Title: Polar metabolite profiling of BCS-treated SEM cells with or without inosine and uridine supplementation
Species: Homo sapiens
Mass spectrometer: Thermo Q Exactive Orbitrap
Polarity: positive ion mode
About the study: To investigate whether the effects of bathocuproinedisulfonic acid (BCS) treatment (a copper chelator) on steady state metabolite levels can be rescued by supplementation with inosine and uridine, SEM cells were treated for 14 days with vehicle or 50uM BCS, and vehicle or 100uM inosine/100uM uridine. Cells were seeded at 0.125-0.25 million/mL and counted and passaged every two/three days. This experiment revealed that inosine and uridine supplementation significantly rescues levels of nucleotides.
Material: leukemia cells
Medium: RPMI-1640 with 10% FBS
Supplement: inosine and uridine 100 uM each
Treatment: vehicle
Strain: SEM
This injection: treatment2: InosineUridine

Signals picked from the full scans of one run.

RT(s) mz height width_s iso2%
452 259.107 1.4e6 18 -
452 284.106 1.1e6 20 -
453 258.110 4.1e8 21 1
453 130.159 2.8e6 66 -
453 132.070 1.3e6 24 -
453 666.131 1.0e6 14 -
454 133.080 2.7e6 18 -
456 86.060 7.4e6 9 -
456 362.083 2.7e6 16 -
456 442.128 9.4e5 18 -
456 393.049 9.2e5 15 -
457 132.066 2.5e8 20 1
457 190.035 1.4e6 17 -
457 258.128 9.5e5 17 -
458 132.076 5.9e7 18 -
458 713.065 6.8e6 15 81
458 233.077 3.4e6 14 -
458 446.053 2.7e6 14 -
458 114.055 2.1e6 17 -
458 499.056 2.0e6 14 -
458 74.060 2.0e6 21 -
458 319.063 1.8e6 18 -
458 497.059 1.6e6 14 -
458 342.043 1.3e6 15 -
458 391.052 1.2e6 14 -
458 179.040 1.1e6 15 -
458 261.060 1.1e6 14 -
458 347.058 1.0e6 24 -
459 125.076 8.5e6 20 -
459 338.341 4.3e6 24 -
459 717.060 3.3e6 13 38
459 340.046 3.1e6 14 -
459 448.050 1.7e6 14 -
459 501.054 1.6e6 14 -
459 355.068 1.6e6 22 -
459 177.043 1.4e6 14 -
459 107.065 1.3e6 17 -
459 78.067 1.0e6 17 -
460 120.065 2.3e7 21 -
460 174.040 1.3e7 16 -
460 711.068 5.6e6 15 -
460 338.049 3.7e6 15 -
460 709.071 3.2e6 14 -
460 232.042 3.0e6 21 -
460 444.056 2.3e6 15 -
460 336.052 2.0e6 15 -
460 185.056 1.8e6 14 -
460 307.065 1.7e6 18 -
460 146.045 1.5e6 13 -
460 208.045 1.3e6 18 -
460 314.107 1.2e6 13 -
460 432.143 1.1e6 10 -
460 285.046 1.1e6 15 -
461 212.095 2.0e7 22 5
461 203.066 1.0e7 14 -
461 210.061 3.1e6 11 -
461 129.066 2.6e6 13 -
461 189.037 2.0e6 9 -
461 209.077 2.0e6 21 -
461 332.561 1.7e6 8 -
461 177.039 1.3e6 9 -
461 156.029 1.2e6 18 -
461 296.097 1.1e6 14 -
461 393.102 1.0e6 13 -
461 132.105 1.0e6 17 -
461 149.044 1.0e6 8 -
463 170.058 2.3e7 7 1
464 90.055 1.1e7 16 -
464 94.062 3.8e6 16 -
464 410.073 1.8e6 22 -
465 104.107 6.6e6 26 -
465 348.070 3.2e6 16 -
466 170.058 2.5e7 10 -
466 249.108 1.7e6 44 -
469 148.060 3.9e6 26 -
475 100.112 1.3e6 79 -
476 84.044 9.6e6 6 -
477 664.116 6.6e6 17 7
479 437.092 1.3e6 24 -
479 169.058 1.2e6 8 -
482 130.044 2.0e6 10 -
482 147.070 1.9e6 9 -
483 171.076 8.0e6 26 -
483 130.055 2.3e6 24 -
483 147.083 1.9e6 6 -
483 147.123 1.1e6 21 -
484 131.053 1.9e7 23 1
486 130.050 3.4e8 24 1
486 147.076 3.0e8 22 1
486 84.044 1.8e7 10 -
486 148.080 1.7e7 22 -
486 132.065 9.7e6 6 -
486 148.073 2.1e6 23 -
487 126.022 3.6e7 17 5
487 133.061 7.9e6 5 -
487 101.071 5.5e6 23 -
487 110.027 3.9e6 15 -
487 154.087 2.3e6 23 -
487 144.982 1.9e6 25 -
487 251.036 1.5e6 13 -
488 147.082 2.1e6 23 -
488 147.081 1.6e6 22 -
488 293.097 9.8e5 22 -
489 336.089 4.2e6 23 -
489 232.042 1.8e6 22 -
489 148.004 1.2e6 20 -
491 266.087 1.0e6 20 -
492 362.060 1.8e6 21 -
494 133.061 1.8e7 7 -
496 333.086 2.0e7 23 1
496 361.056 1.3e7 22 -
496 378.083 4.3e6 22 -
496 87.055 2.3e6 9 -
497 383.038 9.9e6 19 3
497 360.060 3.4e6 21 -
497 382.042 2.4e6 20 -
497 276.071 1.7e6 18 -
497 368.081 1.3e6 18 -
497 377.086 1.3e6 23 -
497 276.998 1.1e6 18 -
498 177.039 2.9e7 17 -
498 233.076 7.3e6 18 -
498 141.018 7.2e6 16 -
498 199.021 5.8e6 17 -
498 129.018 4.1e6 16 -
498 194.066 2.9e6 19 -
498 95.013 2.8e6 18 -
498 190.071 9.4e5 10 -
499 347.071 2.1e6 15 -
499 210.061 1.5e6 21 -
499 399.012 1.1e6 21 -
499 329.061 1.0e6 11 -
499 255.016 9.3e5 15 -
500 102.055 5.1e6 7 -
500 263.087 4.1e6 11 -
500 191.066 1.9e6 17 -
500 257.076 1.3e6 15 -
502 133.061 5.5e7 8 1
502 104.070 2.8e6 21 -
502 116.034 2.2e6 13 -
502 393.102 9.9e5 18 -
503 87.055 4.7e6 9 -
504 375.040 1.2e6 33 -
504 294.081 1.2e6 17 -
504 493.110 9.9e5 9 -
505 125.000 3.4e6 6 -
505 148.054 1.7e6 6 -
506 184.073 7.0e8 26 1
506 148.054 2.4e6 3 -
506 508.110 1.4e6 15 -
506 98.984 1.4e6 17 -
506 148.014 1.2e6 7 -
506 86.096 9.7e5 7 -
506 130.089 9.3e5 10 -
507 136.064 2.6e6 7 -
508 185.071 2.4e6 19 -
508 184.084 1.6e6 22 -
508 184.059 1.0e6 13 -
508 85.028 9.4e5 11 -
510 148.060 4.6e8 14 1
510 102.055 2.7e7 11 -
510 206.055 5.2e6 13 -
510 149.057 2.3e6 13 -
510 184.005 1.3e6 7 -
511 84.044 3.3e7 14 -
511 367.138 2.6e7 10 2
511 154.074 9.6e6 14 -
511 136.064 3.3e6 6 -
511 131.034 2.1e6 15 -
512 184.066 5.6e6 9 -
512 148.067 3.1e6 11 -
512 148.055 2.9e6 11 -
512 184.087 1.1e6 22 -
512 148.068 9.6e5 11 -
513 86.096 9.4e5 19 -
515 216.063 3.5e6 14 -
515 125.000 3.3e6 7 -
515 184.006 1.9e6 11 -
515 76.039 1.6e6 15 -
519 184.138 1.8e6 8 -
520 147.076 2.4e7 6 -
520 688.134 3.0e6 16 12
520 110.057 1.6e6 15 -
521 106.050 5.8e6 15 -
522 505.069 6.8e7 16 8
522 508.073 1.5e7 16 8
522 399.144 3.9e6 24 5
522 184.009 9.2e5 20 -
523 184.140 1.7e6 10 -
523 124.087 1.7e6 176 -
525 149.064 5.9e6 7 -
525 263.087 5.4e6 16 -
525 306.075 2.5e6 15 -
525 159.076 2.2e6 15 -
525 139.055 1.8e6 16 -
525 527.052 1.6e6 21 -
526 176.103 2.2e6 16 -
526 88.039 1.2e6 20 -
527 171.149 1.8e6 463 -
527 98.984 1.1e6 14 -
527 173.021 1.1e6 14 -
529 134.045 4.2e6 10 -
529 162.076 3.0e6 24 -
530 131.053 3.1e6 10 -
530 184.065 2.0e6 38 -
533 419.081 1.7e6 17 -
533 410.073 1.5e6 26 -
533 437.092 1.0e6 29 -
534 131.118 1.3e6 41 -
534 459.074 1.1e6 14 -
535 250.092 2.2e6 20 -
535 184.006 1.2e6 12 -
538 134.045 2.9e6 17 -
538 245.113 9.8e5 17 -
541 138.055 1.1e6 7 -
542 262.050 6.4e6 37 -
542 212.043 1.7e6 13 -
544 428.036 2.9e6 29 -
545 608.089 8.3e6 16 5
548 258.110 3.9e6 5 -
548 165.087 3.3e6 6 -
548 138.055 2.0e6 7 -
548 630.070 1.4e6 18 -
548 249.108 1.3e6 5 -
548 185.092 1.3e6 9 -
550 204.087 5.0e6 16 -
551 184.066 1.8e6 30 -
552 166.071 3.3e7 21 1
556 120.065 2.1e6 39 -
556 360.113 1.8e6 25 -
556 133.061 1.7e6 38 -
556 224.076 1.3e6 31 -
557 231.097 1.3e6 20 -
558 293.097 1.5e7 17 2
559 275.087 1.7e6 23 -
559 191.066 9.8e5 33 -
560 210.061 1.0e7 20 -
560 192.050 9.5e6 21 2
560 233.027 6.6e6 17 -
560 174.040 3.3e6 25 -
560 365.068 3.0e6 27 -
560 338.341 2.2e6 213 -
561 248.076 1.2e6 14 -
563 249.045 1.3e6 16 -
566 337.087 1.2e6 15 -
566 226.056 1.0e6 10 -
567 226.180 1.4e6 284 -
569 231.011 6.7e6 14 2
569 363.053 1.2e6 37 -
571 263.123 2.4e6 15 -
571 230.066 1.3e6 44 -
574 130.159 2.1e6 190 -
576 165.087 2.4e7 7 6
576 231.097 6.2e6 7 -
576 249.108 6.1e6 8 -
576 258.110 4.9e6 7 -
576 247.092 4.2e6 7 -
576 277.102 3.4e6 9 -
576 278.087 3.2e6 7 -
576 321.092 3.0e6 7 -
576 132.065 3.0e6 8 -
576 185.092 2.8e6 7 -
576 232.081 2.1e6 8 -
576 164.103 2.0e6 10 -
576 319.077 1.7e6 7 -
576 295.113 1.5e6 9 -
576 203.103 1.5e6 7 -
576 296.097 1.4e6 8 -
576 324.092 1.3e6 8 -
576 289.054 1.3e6 8 -
576 257.076 1.3e6 8 -
576 213.087 1.3e6 10 -
576 239.066 1.2e6 8 -
587 104.107 1.2e6 34 -
589 203.053 1.2e6 12 -
595 347.058 2.0e6 27 -
601 342.102 1.9e6 16 -
604 210.061 2.0e6 20 -
604 136.062 1.0e6 8 -
606 442.063 1.8e6 35 -
607 584.088 2.5e6 15 5
608 405.009 3.7e6 16 3
610 226.056 8.4e6 21 1
610 231.011 7.0e6 53 -
610 422.035 1.2e6 19 -
612 278.087 9.2e5 26 -
614 737.993 2.7e6 19 21
614 530.974 1.2e6 22 -
614 291.129 1.1e6 13 -
615 508.003 1.4e7 21 3
615 570.998 2.2e6 23 -
615 136.062 2.1e6 26 -
616 212.095 1.0e7 195 -
617 529.971 4.8e6 23 -
621 382.078 2.4e6 23 3
623 365.082 1.3e6 42 -
633 277.103 2.3e6 13 -
635 165.087 7.6e6 5 -
635 147.076 5.1e6 5 -
635 249.108 3.9e6 6 -
635 166.071 3.8e6 5 -
635 247.092 3.8e6 8 -
635 231.097 3.2e6 6 -
635 258.110 2.8e6 5 -
635 185.092 2.8e6 5 -
635 132.066 1.9e6 5 -
635 278.087 1.4e6 5 -
635 257.077 1.0e6 5 -
635 232.081 1.0e6 5 -
635 321.092 9.4e5 5 -
637 305.097 4.1e6 14 2
637 327.079 2.2e6 14 -
638 242.642 1.2e6 16 -
657 165.088 5.3e6 6 -
657 147.076 3.5e6 5 -
657 166.071 2.5e6 5 -
657 249.108 2.2e6 4 -
657 247.092 2.1e6 4 -
657 231.097 1.8e6 4 -
657 258.110 1.6e6 4 -
657 185.092 1.6e6 4 -
657 132.066 1.2e6 5 -
660 247.056 1.0e6 17 -
664 262.050 2.3e6 85 -
665 322.076 1.1e6 18 -
675 428.083 1.6e6 20 4
676 201.039 1.4e6 18 -
684 506.944 2.1e6 18 16
684 547.972 1.6e6 18 -
685 502.002 2.8e6 18 4
687 484.975 4.1e6 18 4
687 384.076 1.0e6 18 -
706 361.039 1.1e6 18 -
710 483.992 1.7e6 21 -
717 402.087 9.4e5 15 -
719 165.088 2.8e6 12 -
726 165.088 3.5e6 7 -
739 165.088 5.6e6 17 -
739 130.050 2.9e6 8 -
739 249.108 1.7e6 4 -
739 147.076 1.6e6 4 -
739 166.071 1.6e6 4 -
739 185.092 1.2e6 4 -
741 133.097 1.3e6 25 -
750 171.149 1.4e6 13 -
764 366.066 1.4e6 19 3
764 171.149 1.4e6 22 -
775 165.088 4.7e6 34 -
775 156.077 3.4e6 104 -
788 344.058 9.4e6 13 3
788 322.076 8.8e6 12 2
788 360.032 1.6e6 13 7
788 665.128 1.2e6 8 6
788 304.066 9.3e5 12 -
799 165.088 4.4e6 51 -
802 171.149 1.4e6 11 -
804 130.086 1.1e6 23 -
806 137.103 2.0e6 23 -
806 147.113 1.1e6 23 -
807 155.127 3.7e6 23 -
819 156.077 3.0e6 18 -
828 171.149 1.5e6 33 -
835 175.119 5.5e7 10 -
841 171.149 1.5e6 11 -
843 175.119 6.6e7 11 -
843 156.077 1.7e6 12 -
843 176.116 9.3e5 30 -
845 185.127 2.4e7 30 -
845 184.124 9.7e5 29 -
852 156.077 1.8e6 5 -
876 156.077 2.1e6 44 -
904 171.149 1.5e6 18 -
916 171.149 1.4e6 10 -
926 171.149 1.4e6 12 -
927 156.077 1.6e6 72 -
968 171.149 1.5e6 22 -
984 171.149 1.5e6 37 -
1010 165.088 2.7e6 131 -
1017 171.149 1.4e6 21 -
1027 128.953 1.5e6 22 -
1032 171.149 1.3e6 9 -
1035 128.953 2.3e6 9 -
